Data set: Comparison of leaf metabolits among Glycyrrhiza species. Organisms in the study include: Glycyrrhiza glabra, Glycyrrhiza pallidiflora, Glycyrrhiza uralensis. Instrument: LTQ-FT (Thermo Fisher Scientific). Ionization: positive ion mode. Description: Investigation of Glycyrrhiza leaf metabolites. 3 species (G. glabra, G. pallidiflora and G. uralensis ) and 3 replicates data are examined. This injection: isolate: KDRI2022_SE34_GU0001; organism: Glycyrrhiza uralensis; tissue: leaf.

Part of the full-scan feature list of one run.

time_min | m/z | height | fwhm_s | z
9.57 | 380.032 | 3.8e4 | 18 | -
9.57 | 629.191 | 1.7e4 | 6 | -
9.60 | 356.119 | 3.9e4 | 6 | -
9.63 | 321.116 | 4.1e4 | 6 | -
9.66 | 316.160 | 2.9e4 | 8 | -
9.66 | 256.139 | 2.5e4 | 6 | -
9.66 | 379.039 | 1.8e4 | 49 | -
9.71 | 261.095 | 5.7e4 | 6 | -
9.71 | 256.139 | 4.8e4 | 6 | -
9.81 | 205.082 | 5.0e4 | 5 | -
9.84 | 308.002 | 3.2e4 | 8 | -
9.84 | 379.039 | 1.9e4 | 47 | -
9.86 | 205.082 | 7.2e4 | 5 | -
9.86 | 205.079 | 1.6e4 | 5 | -
9.89 | 271.188 | 1.8e4 | 12 | -
9.91 | 205.082 | 8.2e4 | 9 | -
9.91 | 380.032 | 4.3e4 | 41 | -
9.91 | 309.998 | 3.4e4 | 165 | -
9.91 | 332.134 | 2.5e4 | 12 | -
9.91 | 205.079 | 1.9e4 | 12 | -
9.94 | 531.204 | 1.7e4 | 9 | -
9.97 | 235.181 | 9.1e4 | 21 | 1
9.99 | 344.155 | 3.4e4 | 15 | 1
10.01 | 349.111 | 3.8e4 | 11 | -
10.01 | 344.155 | 3.0e4 | 14 | 1
10.04 | 235.181 | 7.4e4 | 6 | 1
10.04 | 308.002 | 2.7e4 | 8 | -
10.09 | 271.188 | 1.7e4 | 78 | -
10.14 | 308.001 | 3.6e4 | 27 | -
10.22 | 235.181 | 7.3e4 | 11 | -
10.27 | 377.042 | 2.3e4 | 32 | -
10.48 | 235.181 | 6.2e4 | 6 | -
10.56 | 236.184 | 1.7e4 | 16 | -
10.59 | 380.032 | 4.3e4 | 36 | -
10.88 | 377.042 | 1.9e4 | 25 | -
10.90 | 235.181 | 6.6e4 | 6 | -
11.08 | 235.181 | 6.6e4 | 6 | -
11.11 | 308.002 | 2.8e4 | 8 | -
11.16 | 308.001 | 3.7e4 | 26 | -
11.52 | 379.039 | 1.7e4 | 22 | 1
11.58 | 235.181 | 6.8e4 | 6 | -
11.58 | 380.034 | 3.9e4 | 6 | -
11.66 | 380.032 | 4.1e4 | 9 | -
11.76 | 235.181 | 6.4e4 | 6 | -
11.76 | 275.110 | 2.0e4 | 6 | -
11.84 | 275.110 | 2.4e4 | 8 | -
11.89 | 331.100 | 2.0e4 | 6 | -
11.91 | 380.032 | 4.6e4 | 49 | -
11.91 | 289.089 | 1.6e4 | 13 | -
11.97 | 379.039 | 1.7e4 | 21 | -
12.10 | 349.111 | 1.7e4 | 13 | -
12.23 | 235.181 | 8.5e4 | 31 | 1
12.23 | 235.177 | 2.9e4 | 75 | 1
12.33 | 235.181 | 6.8e4 | 6 | 1
12.33 | 379.039 | 1.9e4 | 17 | -
12.44 | 235.181 | 6.8e4 | 6 | -
12.44 | 532.188 | 1.6e4 | 19 | -
12.59 | 380.032 | 4.2e4 | 9 | -
12.62 | 379.039 | 2.1e4 | 75 | -
12.75 | 709.181 | 2.6e4 | 24 | 1
12.78 | 704.226 | 2.2e4 | 24 | 1
12.78 | 377.042 | 2.0e4 | 22 | -
12.80 | 380.032 | 4.1e4 | 9 | -
12.83 | 235.181 | 7.4e4 | 6 | -
12.91 | 380.032 | 4.0e4 | 6 | -
12.93 | 309.999 | 2.2e4 | 6 | -
12.99 | 235.181 | 5.9e4 | 6 | -
13.01 | 308.001 | 3.9e4 | 59 | -
13.04 | 235.181 | 8.4e4 | 75 | 1
13.09 | 380.032 | 5.0e4 | 17 | -
13.09 | 609.272 | 1.5e4 | 75 | -
13.25 | 671.202 | 2.5e4 | 9 | 1
13.25 | 666.246 | 1.8e4 | 9 | 1
13.38 | 309.999 | 2.5e4 | 6 | -
13.46 | 308.001 | 3.9e4 | 5 | -
13.48 | 270.155 | 1.5e4 | 5 | -
13.51 | 275.110 | 4.6e4 | 11 | 1
13.56 | 321.601 | 2.1e4 | 9 | -
13.56 | 321.092 | 2.1e4 | 9 | 2
13.56 | 663.173 | 1.8e4 | 9 | -
13.56 | 641.164 | 1.6e4 | 9 | 1
13.56 | 321.102 | 1.5e4 | 9 | -
13.58 | 284.099 | 6.6e4 | 9 | 1
13.58 | 284.093 | 1.5e4 | 9 | -
13.74 | 380.032 | 4.8e4 | 61 | -
13.74 | 377.042 | 2.4e4 | 34 | -
13.74 | 363.126 | 2.2e4 | 9 | -
13.76 | 383.145 | 2.2e4 | 11 | -
13.79 | 235.181 | 6.8e4 | 8 | -
13.89 | 235.181 | 8.6e4 | 49 | -
13.92 | 308.002 | 3.3e4 | 6 | -
13.92 | 379.039 | 1.9e4 | 9 | -
13.92 | 287.110 | 1.6e4 | 12 | -
14.08 | 235.181 | 7.4e4 | 7 | -
14.19 | 348.129 | 1.7e4 | 9 | -
14.29 | 235.181 | 7.5e4 | 6 | 1
14.35 | 379.039 | 2.2e4 | 38 | -
14.39 | 801.229 | 1.5e4 | 30 | 1
14.68 | 308.002 | 3.3e4 | 6 | -
14.71 | 235.181 | 6.6e4 | 6 | -
